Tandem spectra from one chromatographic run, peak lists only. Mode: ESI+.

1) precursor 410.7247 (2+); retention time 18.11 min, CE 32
378.751 100
184.074 98
302.799 75
95.086 74
57.070 68
81.069 65
386.167 64
215.957 60
71.085 58
80.948 57
379.250 55
93.070 53
109.101 50
384.164 48
387.489 46
67.055 45
698.748 44
437.204 39
189.011 39
147.988 37
83.086 36

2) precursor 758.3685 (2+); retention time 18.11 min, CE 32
184.073 100
598.892 43
612.905 20
439.916 15
596.901 12
594.899 11
916.828 10
599.891 10
405.876 9
584.902 8
435.921 7
564.850 6
917.850 5
613.903 5
467.911 5
437.921 5
374.725 5
291.806 5
595.906 5
125.000 5
453.931 5
307.803 5

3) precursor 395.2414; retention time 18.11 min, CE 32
184.073 100
86.097 38
370.243 33
80.948 24
302.796 17
124.998 17
139.886 17
218.867 16
75.102 14

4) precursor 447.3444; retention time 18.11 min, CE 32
91.055 100
80.948 85
149.024 73
104.107 47
218.867 45
386.853 43

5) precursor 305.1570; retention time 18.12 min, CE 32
305.158 100
220.884 53
218.868 48
202.873 42
290.962 18
201.866 17
219.875 16
67.935 13
203.880 12
242.904 9
234.900 9
51.940 8
216.890 7
230.867 6
221.884 5
84.938 5
217.859 5
272.952 4
277.853 3
184.863 3
232.882 3
183.856 3

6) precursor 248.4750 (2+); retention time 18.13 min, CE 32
227.452 100
159.066 71
188.023 53
233.154 43
236.456 39
146.974 35
147.990 35
289.919 35
234.027 34
220.445 30
227.952 27
99.044 27
189.005 24
186.007 22
170.996 20
96.938 16
217.007 15
218.868 15
193.996 15
220.033 14
235.023 13
216.091 13

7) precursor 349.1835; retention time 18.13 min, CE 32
349.183 100
320.959 8
272.983 8
302.946 6
200.879 5
218.890 4
216.874 4
139.015 3
196.974 1
80.948 1
220.884 1
302.771 1
218.093 1
110.008 1
51.066 1

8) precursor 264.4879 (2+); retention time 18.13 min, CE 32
227.452 100
234.459 47
236.457 43
227.951 29
220.444 25
146.974 20
243.465 19
234.960 17
289.919 15
236.956 13
210.878 11
229.448 11
96.937 10
74.938 10
220.944 9
128.965 8
209.879 8
57.935 8
243.966 7
135.971 6
229.951 6
80.948 6

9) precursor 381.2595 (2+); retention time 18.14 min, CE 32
100.111 100
184.072 84
172.404 69
57.935 65
105.034 62
334.905 59
90.027 58
131.002 57

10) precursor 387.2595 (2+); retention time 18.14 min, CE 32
184.074 100
80.948 99
302.796 83
372.932 54
178.903 41
377.749 40
110.344 37
321.055 36

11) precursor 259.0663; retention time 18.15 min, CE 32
215.040 100
245.051 94
185.030 29
218.867 19
219.876 16
197.030 15
167.019 10
201.864 9
201.024 8
227.048 7
67.935 6
183.016 5
231.038 5
170.119 5
220.883 5
80.948 4
213.026 4
202.874 3
232.882 3
199.058 3
58.065 3
82.946 3

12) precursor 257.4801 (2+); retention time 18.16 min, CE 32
210.972 100
196.956 70
180.961 69
202.886 50
125.027 44
194.978 43
218.883 38
224.990 34
217.885 31
80.948 29
219.880 23
236.461 15
242.997 15
166.943 15
214.968 15
203.884 14
182.940 13
199.873 13
102.948 12
197.957 11
82.945 11
67.935 11

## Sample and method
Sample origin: Homo sapiens
Acquired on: Thermo Q Exactive HF-X Orbitrap
Birth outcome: Not-live birth
Material: seminal plasma
Clinical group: normal semen quality
Run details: chromatography: Reversed phase; Acquity UPLC HSS T3 C18 (100 x 2.1mm, 1.8um); seminal quality: NSQ
Project: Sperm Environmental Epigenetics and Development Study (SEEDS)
